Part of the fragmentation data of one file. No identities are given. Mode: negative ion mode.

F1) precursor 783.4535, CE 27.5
59.0123 | 0.06 / 71.0125 | 0.05 / 78.9579 | 0.04 / 79.9560 | 0.04 / 80.9640 | 0.20 / 81.0332 | 0.03 / 83.0489 | 0.06 / 94.9797 | 0.04 / 96.9586 | 0.02 / 101.0230 | 0.02 / 152.9956 | 0.02 / 163.1114 | 0.02 / 164.9850 | 0.04 / 209.1177 | 1.00 / 210.1210 | 0.05 / 225.0065 | 0.07 / 227.1286 | 0.11 / 229.8576 | 0.02 / 253.0922 | 0.05 / 277.2170 | 0.49 / 278.2206 | 0.06 / 445.2108 | 0.02

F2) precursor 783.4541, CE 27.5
59.0123 | 0.08 / 71.0126 | 0.06 / 78.9577 | 0.07 / 78.9843 | 0.04 / 79.9561 | 0.10 / 80.9639 | 0.51 / 83.0489 | 0.05 / 89.0238 | 0.04 / 94.9796 | 0.09 / 101.0232 | 0.05 / 148.9903 | 0.04 / 164.9850 | 0.09 / 199.1328 | 0.04 / 209.1176 | 0.76 / 210.1202 | 0.04 / 225.0070 | 0.15 / 227.1279 | 0.10 / 235.0819 | 0.07 / 253.0917 | 0.11 / 277.2169 | 1.00 / 278.2207 | 0.08 / 739.3859 | 0.04

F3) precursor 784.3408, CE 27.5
58.0285 | 0.12 / 59.0124 | 0.02 / 70.0284 | 0.05 / 71.0126 | 0.01 / 72.0078 | 0.03 / 89.0233 | 0.01 / 91.0541 | 0.02 / 93.0335 | 0.01 / 135.0446 | 0.01 / 147.0443 | 0.20 / 164.0709 | 0.59 / 165.0751 | 0.01 / 173.0445 | 0.02 / 191.0554 | 0.07 / 206.0817 | 1.00 / 207.0851 | 0.05

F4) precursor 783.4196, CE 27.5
59.0123 | 0.09 / 61.9870 | 0.35 / 71.0124 | 0.11 / 78.9580 | 0.12 / 78.9848 | 0.06 / 79.9559 | 0.14 / 80.9639 | 0.94 / 87.0072 | 0.04 / 94.9798 | 0.17 / 106.9798 | 0.04 / 122.9745 | 0.05 / 134.9747 | 0.05 / 148.9902 | 0.07 / 152.9849 | 0.08 / 164.9854 | 0.15 / 209.1174 | 0.08 / 225.0066 | 0.28 / 255.2331 | 0.04 / 277.2182 | 0.17 / 278.2198 | 0.04 / 739.3884 | 0.04 / 783.4189 | 1.00

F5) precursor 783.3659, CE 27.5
59.0125 | 0.18 / 71.0125 | 0.10 / 73.0282 | 0.03 / 83.0127 | 0.01 / 85.0283 | 0.04 / 87.0074 | 0.01 / 89.0231 | 0.05 / 96.9585 | 0.01 / 101.0232 | 0.06 / 113.0230 | 0.03 / 119.0339 | 0.02 / 135.0442 | 0.01 / 162.0549 | 0.01 / 171.1020 | 0.02 / 191.0560 | 0.03 / 355.2474 | 0.04 / 373.2588 | 0.11 / 517.3030 | 0.10 / 535.3122 | 1.00 / 536.3159 | 0.14 / 577.3215 | 0.10 / 578.3277 | 0.01

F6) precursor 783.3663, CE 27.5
59.0125 | 0.14 / 71.0126 | 0.08 / 72.9917 | 0.01 / 73.0282 | 0.04 / 83.0126 | 0.02 / 85.0281 | 0.04 / 89.0232 | 0.04 / 95.0126 | 0.01 / 101.0232 | 0.05 / 113.0233 | 0.03 / 171.1021 | 0.03 / 199.1335 | 0.01 / 355.2491 | 0.03 / 373.2593 | 0.11 / 374.2638 | 0.01 / 391.1981 | 0.01 / 517.3024 | 0.09 / 535.3123 | 1.00 / 536.3149 | 0.13 / 577.3239 | 0.06

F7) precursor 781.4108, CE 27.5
59.0125 | 0.44 / 78.9578 | 0.59 / 79.9560 | 0.04 / 80.9640 | 0.16 / 83.0490 | 0.07 / 94.9797 | 0.02 / 96.9684 | 0.15 / 152.9951 | 0.14 / 163.1120 | 0.06 / 164.9852 | 0.03 / 209.1178 | 0.57 / 210.1208 | 0.03 / 223.0003 | 0.04 / 225.0068 | 0.04 / 227.1289 | 0.05 / 241.0116 | 0.31 / 255.2329 | 0.35 / 256.2365 | 0.03 / 363.1216 | 0.03 / 391.2264 | 0.03 / 553.2778 | 0.04 / 781.4131 | 1.00

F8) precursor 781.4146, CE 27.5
78.9578 | 1.00 / 96.9684 | 0.19 / 104.0127 | 0.03 / 111.0810 | 0.04 / 136.0386 | 0.04 / 152.9947 | 0.13 / 165.1279 | 0.25 / 183.1382 | 0.98 / 184.1418 | 0.07 / 223.0005 | 0.05 / 227.1284 | 0.27 / 228.1316 | 0.04 / 241.0115 | 0.42 / 255.2327 | 0.22 / 259.0222 | 0.03 / 681.3535 | 0.04 / 781.4147 | 0.94

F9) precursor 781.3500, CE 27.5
59.0126 | 0.04 / 60.9918 | 0.19 / 88.9868 | 1.00 / 89.0231 | 0.06 / 93.0334 | 0.05 / 123.0439 | 0.03 / 229.0504 | 0.03 / 284.0323 | 0.05 / 285.0406 | 0.05 / 324.0622 | 0.03 / 335.0550 | 0.06 / 361.0706 | 0.03 / 375.0872 | 0.03 / 389.1032 | 0.05 / 403.1178 | 0.07 / 404.1260 | 0.03 / 405.1344 | 0.13 / 559.2333 | 0.09 / 577.2443 | 0.67 / 578.2463 | 0.12 / 609.1987 | 0.07 / 619.2518 | 0.03

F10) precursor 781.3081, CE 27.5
60.9918 | 0.05 / 88.9868 | 0.26 / 93.0334 | 0.07 / 227.0352 | 0.05 / 255.0298 | 0.05 / 283.0245 | 0.05 / 284.0326 | 0.08 / 285.0408 | 0.06 / 335.0563 | 0.07 / 337.0723 | 0.05 / 361.0712 | 0.05 / 363.0876 | 0.05 / 375.0876 | 0.05 / 403.1179 | 0.08 / 405.1348 | 0.11 / 559.2336 | 0.19 / 577.2442 | 1.00 / 578.2473 | 0.15 / 609.1970 | 0.07 / 619.2582 | 0.05 / 763.2971 | 0.05 / 781.3072 | 0.47

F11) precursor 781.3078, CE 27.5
60.9918 | 0.06 / 88.9868 | 0.44 / 93.0334 | 0.07 / 123.0440 | 0.04 / 255.0301 | 0.04 / 279.0663 | 0.03 / 284.0333 | 0.05 / 285.0399 | 0.07 / 324.0638 | 0.05 / 335.0564 | 0.11 / 361.0719 | 0.04 / 375.0870 | 0.07 / 389.1026 | 0.07 / 403.1188 | 0.08 / 404.1259 | 0.05 / 405.1341 | 0.22 / 559.2332 | 0.13 / 577.2442 | 1.00 / 578.2469 | 0.16 / 609.1974 | 0.14 / 619.2535 | 0.04 / 781.3077 | 0.43

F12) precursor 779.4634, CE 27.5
79.9564 | 0.02 / 96.9589 | 0.73 / 135.0443 | 0.03 / 191.0548 | 0.02 / 265.1478 | 1.00 / 266.1514 | 0.04 / 481.2947 | 0.02 / 495.3116 | 0.01 / 617.3472 | 0.01

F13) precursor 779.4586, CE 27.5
59.0124 | 0.23 / 70.8989 | 0.07 / 71.0125 | 0.03 / 78.9578 | 0.14 / 96.9682 | 0.04 / 101.0233 | 0.05 / 152.9944 | 0.04 / 167.1065 | 0.03 / 195.1385 | 0.10 / 205.1212 | 0.09 / 207.1024 | 0.10 / 223.1334 | 1.00 / 224.1370 | 0.05 / 225.1125 | 0.09 / 235.0818 | 0.04 / 241.0115 | 0.09 / 253.0928 | 0.11 / 255.2327 | 0.09 / 277.2169 | 0.89 / 278.2202 | 0.05 / 459.2230 | 0.10 / 507.6586 | 0.03

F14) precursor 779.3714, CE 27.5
57.0332 | 0.03 / 58.0283 | 0.02 / 59.0125 | 0.26 / 71.0125 | 0.05 / 75.0074 | 0.77 / 89.0232 | 0.04 / 101.0232 | 0.11 / 102.0185 | 0.05 / 102.0260 | 0.02 / 103.0025 | 1.00 / 103.0389 | 0.27 / 121.0283 | 0.02 / 203.1069 | 0.02 / 235.0811 | 0.02 / 277.2173 | 0.08 / 315.1486 | 0.02 / 397.1350 | 0.13 / 415.1458 | 0.04 / 482.9593 | 0.02 / 617.3408 | 0.02

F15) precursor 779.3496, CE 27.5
59.0126 | 0.39 / 71.0125 | 0.31 / 85.0281 | 0.08 / 89.0232 | 0.20 / 91.0541 | 0.05 / 96.9589 | 0.13 / 101.0232 | 0.15 / 109.0286 | 0.07 / 113.0232 | 0.09 / 119.0339 | 0.08 / 119.0493 | 0.06 / 135.0442 | 0.34 / 183.1383 | 1.00 / 184.1414 | 0.06 / 191.0556 | 0.17 / 209.1183 | 0.05 / 227.1284 | 0.05 / 297.1125 | 0.07 / 301.1656 | 0.63 / 309.2067 | 0.06 / 477.1763 | 0.79 / 478.1796 | 0.10

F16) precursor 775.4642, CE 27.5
59.0125 | 0.02 / 78.9578 | 0.02 / 79.9561 | 0.03 / 96.9589 | 1.00

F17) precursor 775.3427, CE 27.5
78.9578 | 0.05 / 79.9561 | 0.03 / 96.9589 | 1.00

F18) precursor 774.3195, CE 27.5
59.0125 | 0.12 / 71.0124 | 0.02 / 85.0284 | 0.01 / 101.0234 | 0.02 / 123.0316 | 0.06 / 138.0551 | 1.00 / 139.0588 | 0.04 / 191.0554 | 0.03 / 255.0306 | 0.01 / 282.0984 | 0.04 / 284.0331 | 0.01 / 300.1089 | 0.02 / 342.1196 | 0.02 / 387.2029 | 0.05 / 739.2109 | 0.01

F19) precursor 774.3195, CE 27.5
59.0125 | 0.12 / 71.0124 | 0.02 / 85.0284 | 0.01 / 101.0234 | 0.02 / 123.0316 | 0.06 / 138.0551 | 1.00 / 139.0588 | 0.04 / 191.0554 | 0.03 / 255.0306 | 0.01 / 282.0984 | 0.04 / 284.0331 | 0.01 / 300.1089 | 0.02 / 342.1196 | 0.02 / 387.2029 | 0.05 / 739.2109 | 0.01

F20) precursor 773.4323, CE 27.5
59.0125 | 0.04 / 69.9466 | 0.03 / 71.0127 | 0.02 / 93.0336 | 0.01 / 96.9591 | 0.02 / 111.0804 | 0.01 / 135.0442 | 0.01 / 137.0237 | 0.02 / 151.0029 | 0.02 / 153.0182 | 0.01 / 165.1277 | 0.21 / 173.0436 | 0.01 / 178.9978 | 0.02 / 183.1383 | 0.88 / 184.1414 | 0.05 / 191.0554 | 0.04 / 209.1170 | 0.01 / 227.1284 | 1.00 / 228.1319 | 0.05 / 611.2396 | 0.01

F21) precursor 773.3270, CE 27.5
78.9578 | 0.05 / 79.9561 | 0.03 / 96.9589 | 1.00

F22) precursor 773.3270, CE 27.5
78.9578 | 0.05 / 79.9561 | 0.03 / 96.9589 | 1.00

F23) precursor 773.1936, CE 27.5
59.0125 | 0.15 / 71.0126 | 0.11 / 73.0280 | 0.04 / 85.0282 | 0.09 / 93.0333 | 0.07 / 96.9590 | 0.04 / 101.0234 | 0.08 / 108.0205 | 0.77 / 109.0285 | 0.29 / 113.0233 | 0.05 / 125.0234 | 0.04 / 133.0283 | 0.04 / 135.0072 | 0.04 / 152.0106 | 0.79 / 153.0185 | 0.32 / 177.0186 | 0.36 / 191.0554 | 0.08 / 315.0722 | 1.00 / 316.0745 | 0.06 / 339.0719 | 0.51 / 383.0619 | 0.23 / 401.0727 | 0.23

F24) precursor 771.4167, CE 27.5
59.0126 | 0.08 / 71.0126 | 0.05 / 89.0229 | 0.04 / 101.0233 | 0.05 / 113.0232 | 0.02 / 165.1276 | 0.12 / 171.1019 | 0.02 / 183.1383 | 0.83 / 184.1411 | 0.04 / 201.1127 | 0.05 / 209.1174 | 0.02 / 213.1124 | 0.04 / 227.1283 | 0.10 / 253.0926 | 0.07 / 289.1807 | 0.04 / 307.1920 | 0.06 / 325.2019 | 0.12 / 463.2185 | 1.00 / 464.2212 | 0.09 / 709.4193 | 0.03 / 753.4062 | 0.04 / 771.4193 | 0.04

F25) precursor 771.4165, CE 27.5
59.0125 | 0.10 / 71.0125 | 0.06 / 89.0234 | 0.04 / 96.9592 | 0.04 / 101.0232 | 0.05 / 113.0230 | 0.04 / 135.0441 | 0.04 / 165.1279 | 0.13 / 171.1017 | 0.04 / 183.1383 | 0.82 / 184.1422 | 0.04 / 201.1121 | 0.05 / 209.1177 | 0.05 / 213.1125 | 0.04 / 227.1283 | 0.12 / 253.0930 | 0.08 / 307.1920 | 0.07 / 325.2019 | 0.13 / 463.2187 | 1.00 / 464.2216 | 0.10 / 753.4089 | 0.04 / 771.4085 | 0.07

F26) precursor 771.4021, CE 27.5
59.0125 | 0.69 / 61.9869 | 0.05 / 71.0125 | 0.51 / 73.0281 | 0.08 / 83.0125 | 0.06 / 85.0283 | 0.17 / 89.0232 | 0.31 / 96.9589 | 0.09 / 101.0233 | 0.28 / 113.0234 | 0.21 / 119.0341 | 0.10 / 151.0028 | 0.05 / 191.0550 | 0.08 / 271.0247 | 0.07 / 299.0197 | 0.15 / 300.0254 | 0.05 / 505.3380 | 0.17 / 609.2326 | 0.08 / 667.3912 | 1.00 / 668.3944 | 0.16 / 685.4019 | 0.26 / 727.4150 | 0.10

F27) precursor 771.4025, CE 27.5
57.0332 | 0.06 / 59.0125 | 0.85 / 71.0125 | 0.62 / 73.0282 | 0.08 / 85.0282 | 0.23 / 89.0232 | 0.31 / 95.0125 | 0.07 / 101.0233 | 0.31 / 113.0233 | 0.27 / 119.0339 | 0.12 / 125.0230 | 0.06 / 135.0443 | 0.20 / 177.0186 | 0.39 / 191.0551 | 0.11 / 361.2959 | 0.06 / 505.3379 | 0.10 / 523.3502 | 0.09 / 667.3911 | 1.00 / 668.3947 | 0.17 / 685.4011 | 0.56 / 686.4061 | 0.10 / 727.4125 | 0.25

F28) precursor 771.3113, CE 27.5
73.0282 | 0.02 / 78.9577 | 0.01 / 99.9246 | 0.10 / 116.9275 | 1.00 / 116.9712 | 0.04 / 117.0184 | 0.05 / 117.9275 | 0.04

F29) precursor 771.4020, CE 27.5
59.0125 | 0.81 / 71.0125 | 0.58 / 73.0282 | 0.10 / 83.0126 | 0.07 / 85.0283 | 0.25 / 87.0075 | 0.06 / 89.0231 | 0.23 / 95.0125 | 0.06 / 101.0232 | 0.32 / 109.0284 | 0.05 / 113.0232 | 0.28 / 119.0339 | 0.10 / 125.0231 | 0.07 / 191.0555 | 0.12 / 361.2952 | 0.07 / 505.3380 | 0.09 / 523.3472 | 0.11 / 667.3909 | 1.00 / 668.3938 | 0.18 / 685.4006 | 0.53 / 686.4052 | 0.10 / 727.4112 | 0.28

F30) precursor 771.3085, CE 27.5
59.0125 | 0.02 / 93.0335 | 0.01 / 111.0078 | 0.03 / 121.0284 | 0.03 / 135.0443 | 0.02 / 149.0235 | 0.20 / 152.0105 | 0.05 / 163.0392 | 0.04 / 164.0470 | 0.18 / 169.0495 | 0.02 / 179.0706 | 0.08 / 191.0552 | 0.02 / 193.0135 | 0.11 / 205.0867 | 0.02 / 208.0372 | 0.31 / 209.0406 | 0.02 / 223.0607 | 1.00 / 224.0642 | 0.05 / 300.0276 | 0.01 / 385.1137 | 0.22 / 386.1161 | 0.02

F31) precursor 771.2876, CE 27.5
59.0125 | 0.04 / 61.9870 | 0.04 / 96.9589 | 0.04 / 135.0441 | 0.07 / 151.0025 | 0.07 / 191.0550 | 0.04 / 199.0390 | 0.05 / 201.0198 | 0.03 / 209.1176 | 0.09 / 227.0350 | 0.05 / 243.0292 | 0.07 / 255.0306 | 0.04 / 271.0247 | 0.73 / 272.0282 | 0.06 / 299.0197 | 1.00 / 300.0269 | 0.40 / 301.0351 | 0.25 / 325.2020 | 0.03 / 462.0797 | 0.06 / 463.0881 | 0.36 / 609.2303 | 0.15 / 771.2847 | 0.32

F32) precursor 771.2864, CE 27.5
63.0225 | 0.08 / 65.0020 | 0.11 / 83.0123 | 0.08 / 96.9590 | 0.08 / 107.0126 | 0.21 / 125.0234 | 0.15 / 151.0027 | 0.70 / 169.0136 | 0.13 / 178.9978 | 1.00 / 191.0554 | 0.07 / 243.0293 | 0.06 / 271.0249 | 0.25 / 299.0197 | 0.43 / 300.0256 | 0.12 / 321.0402 | 0.09 / 322.0479 | 0.12 / 325.0350 | 0.07 / 465.1900 | 0.08 / 591.2224 | 0.39 / 609.2333 | 0.57 / 610.2355 | 0.12 / 771.2845 | 0.27

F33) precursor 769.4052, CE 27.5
59.0125 | 0.12 / 69.0332 | 0.05 / 71.0126 | 0.10 / 91.0539 | 0.11 / 96.9590 | 0.05 / 101.0234 | 0.06 / 109.0283 | 0.13 / 121.0285 | 0.06 / 135.0441 | 0.67 / 161.0238 | 0.05 / 171.1021 | 0.08 / 175.0757 | 0.08 / 179.1067 | 0.07 / 193.0862 | 0.16 / 197.1176 | 0.71 / 209.1179 | 0.05 / 291.1960 | 0.04 / 309.2074 | 0.09 / 315.1239 | 0.15 / 453.2494 | 0.06 / 607.3259 | 0.14 / 769.3987 | 1.00

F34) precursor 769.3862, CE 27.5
59.0125 | 1.00 / 71.0125 | 0.35 / 73.0282 | 0.07 / 80.9639 | 0.05 / 85.0283 | 0.14 / 89.0231 | 0.14 / 96.9588 | 0.03 / 101.0232 | 0.15 / 113.0232 | 0.12 / 119.0340 | 0.05 / 161.0444 | 0.04 / 191.0549 | 0.07 / 271.2271 | 0.05 / 359.2803 | 0.49 / 360.2848 | 0.04 / 401.2556 | 0.05 / 415.2699 | 0.34 / 416.2719 | 0.03 / 433.2806 | 0.48 / 434.2826 | 0.05 / 457.2811 | 0.12 / 475.2917 | 0.19

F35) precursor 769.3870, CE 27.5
59.0125 | 0.16 / 71.0126 | 0.11 / 73.0282 | 0.03 / 83.0127 | 0.02 / 85.0283 | 0.04 / 89.0232 | 0.04 / 95.0125 | 0.01 / 96.9591 | 0.01 / 101.0233 | 0.07 / 113.0234 | 0.03 / 119.0338 | 0.01 / 191.0560 | 0.02 / 313.2391 | 0.02 / 341.2687 | 0.03 / 359.2803 | 0.15 / 360.2826 | 0.02 / 503.3226 | 0.10 / 519.3176 | 0.01 / 520.3200 | 0.02 / 521.3328 | 1.00 / 522.3369 | 0.13 / 563.3420 | 0.03

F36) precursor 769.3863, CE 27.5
59.0125 | 1.00 / 71.0126 | 0.20 / 73.0282 | 0.05 / 83.0126 | 0.02 / 85.0282 | 0.12 / 87.0077 | 0.03 / 89.0231 | 0.04 / 95.0124 | 0.02 / 101.0233 | 0.10 / 111.0072 | 0.02 / 113.0233 | 0.11 / 161.0446 | 0.03 / 271.2278 | 0.06 / 401.2539 | 0.06 / 415.2701 | 0.46 / 416.2738 | 0.05 / 433.2804 | 0.58 / 434.2839 | 0.05 / 447.2945 | 0.03 / 457.2812 | 0.20 / 475.2912 | 0.26 / 476.2931 | 0.02

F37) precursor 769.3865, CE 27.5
59.0125 | 0.14 / 71.0125 | 0.10 / 73.0282 | 0.03 / 83.0126 | 0.01 / 85.0283 | 0.03 / 87.0074 | 0.01 / 89.0232 | 0.03 / 101.0232 | 0.06 / 113.0234 | 0.03 / 119.0337 | 0.01 / 125.0232 | 0.01 / 191.0552 | 0.01 / 313.2379 | 0.03 / 341.2693 | 0.03 / 359.2801 | 0.16 / 360.2831 | 0.01 / 503.3228 | 0.10 / 504.3260 | 0.01 / 521.3328 | 1.00 / 522.3361 | 0.12 / 563.3451 | 0.02

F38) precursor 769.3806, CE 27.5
59.0125 | 0.05 / 65.0383 | 0.05 / 91.0541 | 0.16 / 96.9589 | 0.04 / 109.0284 | 0.30 / 121.0284 | 0.14 / 125.0958 | 0.05 / 135.0442 | 1.00 / 147.0440 | 0.07 / 171.1017 | 0.09 / 193.0866 | 0.04 / 239.2012 | 0.04 / 275.2026 | 0.08 / 291.1962 | 0.10 / 293.2120 | 0.17 / 297.1131 | 0.16 / 309.2071 | 0.52 / 310.2093 | 0.04 / 315.1239 | 0.04 / 607.3278 | 0.83 / 608.3293 | 0.16 / 769.3803 | 0.32

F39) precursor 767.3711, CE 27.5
59.0126 | 0.20 / 71.0125 | 0.12 / 73.0282 | 0.03 / 83.0126 | 0.02 / 85.0282 | 0.04 / 89.0232 | 0.04 / 96.9589 | 0.02 / 101.0233 | 0.07 / 111.0074 | 0.01 / 113.0233 | 0.04 / 119.0340 | 0.02 / 135.0443 | 0.03 / 191.0558 | 0.03 / 311.2232 | 0.03 / 339.2552 | 0.04 / 357.2646 | 0.16 / 501.3077 | 0.08 / 502.3111 | 0.01 / 519.3175 | 1.00 / 520.3211 | 0.13 / 561.2309 | 0.01 / 561.3269 | 0.06

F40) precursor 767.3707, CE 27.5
60.9918 | 0.17 / 87.0076 | 0.02 / 88.0027 | 0.03 / 88.9868 | 1.00 / 89.0232 | 0.11 / 89.9902 | 0.01

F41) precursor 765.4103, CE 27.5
63.9610 | 0.03 / 70.0140 | 0.06 / 71.0125 | 0.11 / 78.9846 | 0.09 / 79.9561 | 0.16 / 80.9639 | 1.00 / 87.0075 | 0.04 / 94.9796 | 0.22 / 101.0236 | 0.03 / 106.9796 | 0.03 / 122.9747 | 0.05 / 125.0231 | 0.05 / 134.9747 | 0.07 / 148.9905 | 0.07 / 152.9852 | 0.08 / 164.9854 | 0.19 / 183.1377 | 0.03 / 206.9961 | 0.04 / 225.0071 | 0.29 / 255.2321 | 0.03 / 509.1690 | 0.03 / 765.4094 | 0.55

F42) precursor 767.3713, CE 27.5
59.0126 | 0.25 / 71.0126 | 0.12 / 73.0284 | 0.04 / 83.0126 | 0.02 / 85.0282 | 0.05 / 89.0232 | 0.04 / 95.0126 | 0.02 / 101.0233 | 0.07 / 113.0234 | 0.06 / 119.0340 | 0.02 / 134.0361 | 0.02 / 135.0446 | 0.03 / 191.0556 | 0.03 / 193.0500 | 0.04 / 311.2235 | 0.02 / 339.2524 | 0.03 / 357.2646 | 0.17 / 501.3066 | 0.10 / 519.3175 | 1.00 / 520.3206 | 0.14 / 561.3275 | 0.10 / 562.3303 | 0.02

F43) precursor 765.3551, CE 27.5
59.0125 | 0.55 / 71.0125 | 0.23 / 73.0282 | 0.06 / 83.0123 | 0.02 / 85.0282 | 0.10 / 87.0076 | 0.04 / 89.0232 | 0.10 / 95.0126 | 0.02 / 96.9590 | 0.03 / 101.0233 | 0.12 / 113.0233 | 0.09 / 119.0341 | 0.03 / 135.0440 | 0.03 / 149.0594 | 0.03 / 161.0448 | 0.02 / 176.0105 | 0.04 / 191.0345 | 0.05 / 191.0552 | 0.08 / 517.3032 | 0.06 / 559.3120 | 1.00 / 560.3162 | 0.13 / 583.3094 | 0.02

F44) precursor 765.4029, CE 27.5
70.0288 | 0.01 / 74.0235 | 0.02 / 82.0286 | 0.03 / 84.0443 | 0.06 / 86.0237 | 0.01 / 128.0343 | 0.05 / 128.1068 | 0.01 / 130.0862 | 0.01 / 141.1024 | 0.02 / 167.1185 | 0.02 / 169.1341 | 0.02 / 171.1494 | 0.04 / 172.0974 | 0.02 / 197.1290 | 0.25 / 215.1396 | 1.00 / 216.1432 | 0.05 / 549.2554 | 0.01

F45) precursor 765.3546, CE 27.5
60.9918 | 0.17 / 87.0076 | 0.02 / 88.0028 | 0.03 / 88.9868 | 1.00 / 89.0231 | 0.14 / 397.1338 | 0.01

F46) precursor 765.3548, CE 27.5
60.9918 | 0.17 / 87.0076 | 0.05 / 88.0028 | 0.05 / 88.9868 | 1.00 / 89.0232 | 0.30 / 277.2173 | 0.02 / 397.1357 | 0.02

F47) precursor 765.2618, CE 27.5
59.0125 | 0.44 / 71.0126 | 0.21 / 73.0282 | 0.09 / 85.0284 | 0.06 / 89.0232 | 0.11 / 91.0541 | 0.12 / 93.0335 | 0.04 / 101.0233 | 0.13 / 109.0284 | 0.14 / 113.0232 | 0.07 / 121.0284 | 0.10 / 135.0442 | 1.00 / 149.0599 | 0.07 / 203.1071 | 0.08 / 215.1071 | 0.15 / 337.1449 | 0.29 / 517.2080 | 0.66 / 518.2088 | 0.06 / 541.2113 | 0.04 / 559.2180 | 0.27 / 559.3120 | 0.23 / 721.2693 | 0.09

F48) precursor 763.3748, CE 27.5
87.0075 | 1.00 / 88.0028 | 0.05 / 88.0107 | 0.01 / 397.1350 | 0.01

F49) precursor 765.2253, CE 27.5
59.0125 | 0.41 / 71.0126 | 0.23 / 73.0282 | 0.33 / 83.0126 | 0.11 / 89.0232 | 0.06 / 93.0337 | 0.06 / 101.0233 | 0.30 / 107.0492 | 0.18 / 113.0234 | 0.07 / 135.0442 | 0.35 / 161.0235 | 0.21 / 173.0446 | 0.10 / 175.0757 | 1.00 / 176.0793 | 0.06 / 191.0553 | 0.11 / 319.0982 | 0.08 / 337.1070 | 0.08 / 397.1504 | 0.34 / 499.1620 | 0.09 / 559.1826 | 0.06 / 603.2283 | 0.08 / 721.2344 | 0.14

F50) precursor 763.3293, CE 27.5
55.0176 | 0.01 / 57.0332 | 0.02 / 59.0125 | 0.15 / 71.0125 | 0.15 / 72.9919 | 0.01 / 73.0282 | 0.05 / 83.0127 | 0.03 / 85.0283 | 0.07 / 89.0233 | 0.06 / 99.0077 | 0.01 / 101.0232 | 0.13 / 113.0234 | 0.07 / 119.0339 | 0.02 / 123.0802 | 0.03 / 177.1270 | 0.03 / 191.0556 | 0.02 / 195.1387 | 0.02 / 221.1179 | 0.04 / 361.1398 | 0.01 / 401.1814 | 1.00 / 402.1851 | 0.09 / 584.1410 | 0.02

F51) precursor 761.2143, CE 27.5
59.0125 | 1.00 / 60.0159 | 0.02 / 71.0125 | 0.21 / 73.0282 | 0.16 / 83.0124 | 0.04 / 85.0281 | 0.05 / 89.0233 | 0.04 / 93.0331 | 0.04 / 101.0232 | 0.18 / 113.0233 | 0.08 / 119.0338 | 0.02 / 121.0285 | 0.14 / 123.0439 | 0.04 / 139.0393 | 0.04 / 149.0452 | 0.02 / 161.0444 | 0.06 / 191.0554 | 0.04 / 243.0658 | 0.09 / 269.1030 | 0.06 / 311.1135 | 0.03 / 403.1984 | 0.02 / 405.2129 | 0.02

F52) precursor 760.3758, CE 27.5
59.0125 | 0.17 / 71.0126 | 0.17 / 73.0282 | 0.04 / 82.9529 | 0.85 / 83.0238 | 0.71 / 84.0078 | 1.00 / 84.9500 | 0.40 / 85.0032 | 0.08 / 85.0281 | 0.03 / 89.0232 | 0.14 / 101.0233 | 0.15 / 113.0232 | 0.07 / 119.0342 | 0.04 / 125.0231 | 0.05 / 161.0444 | 0.04 / 179.0553 | 0.04 / 235.0819 | 0.07 / 277.2174 | 0.37 / 278.2198 | 0.03 / 397.1350 | 0.44 / 398.1383 | 0.05 / 415.1451 | 0.22

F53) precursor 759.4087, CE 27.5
78.9578 | 0.09 / 171.1042 | 0.05 / 174.0161 | 0.30 / 209.1179 | 1.00 / 210.1211 | 0.06 / 227.1289 | 0.13 / 253.0931 | 0.07 / 277.2175 | 0.59 / 311.1684 | 0.07 / 440.1042 | 0.05 / 656.0760 | 0.05 / 759.4091 | 0.16

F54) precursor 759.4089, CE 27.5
78.0441 | 0.06 / 78.9576 | 0.23 / 152.9947 | 0.11 / 174.0162 | 0.38 / 209.1174 | 0.64 / 227.1286 | 0.13 / 277.2169 | 1.00 / 279.2345 | 0.07 / 391.3666 | 0.07 / 581.9102 | 0.08

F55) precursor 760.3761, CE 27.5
59.0125 | 0.21 / 71.0126 | 0.17 / 82.9529 | 1.00 / 83.0238 | 0.33 / 84.0078 | 0.80 / 84.9499 | 0.41 / 85.0031 | 0.06 / 85.0283 | 0.05 / 89.0231 | 0.16 / 97.0282 | 0.04 / 101.0233 | 0.16 / 113.0232 | 0.07 / 119.0341 | 0.05 / 125.0232 | 0.07 / 143.0340 | 0.05 / 235.0813 | 0.08 / 277.2173 | 0.42 / 278.2191 | 0.04 / 397.1351 | 0.52 / 398.1367 | 0.05 / 415.1457 | 0.17 / 700.3272 | 0.05

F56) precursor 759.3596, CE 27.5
59.0126 | 0.04 / 71.0125 | 0.01 / 73.0283 | 0.01 / 93.0336 | 0.01 / 96.9589 | 0.02 / 111.0804 | 0.01 / 135.0443 | 0.03 / 147.0447 | 0.02 / 161.0600 | 0.03 / 165.0549 | 0.04 / 165.1277 | 0.22 / 166.1306 | 0.01 / 183.1383 | 0.91 / 184.1416 | 0.05 / 191.0558 | 0.03 / 203.1070 | 0.05 / 209.1175 | 0.02 / 227.1284 | 1.00 / 228.1323 | 0.05 / 369.1720 | 0.04 / 531.2244 | 0.01 / 715.4256 | 0.02

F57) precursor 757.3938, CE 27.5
61.9871 | 0.29 / 78.9578 | 0.30 / 90.9093 | 0.16 / 145.0315 | 0.15 / 152.9953 | 0.18 / 159.8059 | 0.18 / 199.1331 | 0.17 / 207.1022 | 1.00 / 225.1124 | 0.26 / 275.1686 | 0.18 / 277.2166 | 0.77 / 352.2353 | 0.16 / 404.0623 | 0.18 / 461.2001 | 0.20 / 550.8309 | 0.22 / 591.4161 | 0.21 / 614.1906 | 0.18 / 721.4185 | 0.40

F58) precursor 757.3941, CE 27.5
78.9577 | 0.91 / 139.0399 | 0.41 / 152.9948 | 0.65 / 178.0426 | 0.40 / 191.0547 | 0.46 / 225.1114 | 0.59 / 277.2161 | 1.00 / 590.5294 | 0.47 / 757.3955 | 0.55

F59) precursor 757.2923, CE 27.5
59.0125 | 1.00 / 71.0125 | 0.16 / 73.0281 | 0.07 / 80.0615 | 0.02 / 83.0129 | 0.04 / 85.0280 | 0.06 / 89.0233 | 0.04 / 101.0233 | 0.12 / 113.0231 | 0.08 / 119.0345 | 0.02 / 121.0277 | 0.02 / 135.0438 | 0.03 / 161.0442 | 0.05 / 191.0556 | 0.09 / 221.1186 | 0.03 / 230.7494 | 0.02 / 269.1026 | 0.10 / 311.1126 | 0.04 / 401.1818 | 0.36 / 402.1829 | 0.03 / 587.8640 | 0.02 / 737.2843 | 0.02

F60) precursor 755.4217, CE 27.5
59.0125 | 0.07 / 71.0126 | 0.04 / 78.9578 | 0.04 / 89.0232 | 0.03 / 101.0233 | 0.04 / 111.0802 | 0.02 / 139.1114 | 0.03 / 152.9949 | 0.03 / 165.1276 | 0.08 / 183.1383 | 0.39 / 184.1416 | 0.02 / 227.1284 | 0.07 / 247.2062 | 0.02 / 253.0925 | 0.03 / 291.1966 | 0.13 / 309.2070 | 1.00 / 310.2109 | 0.07 / 445.2036 | 0.04 / 463.2186 | 0.30 / 464.2199 | 0.03 / 737.4091 | 0.05 / 755.4215 | 0.07

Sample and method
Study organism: Morus alba
Mass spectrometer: Q Exactive
Project: Reference metabolome of Morus alba, several tissues, redundant spectra removed
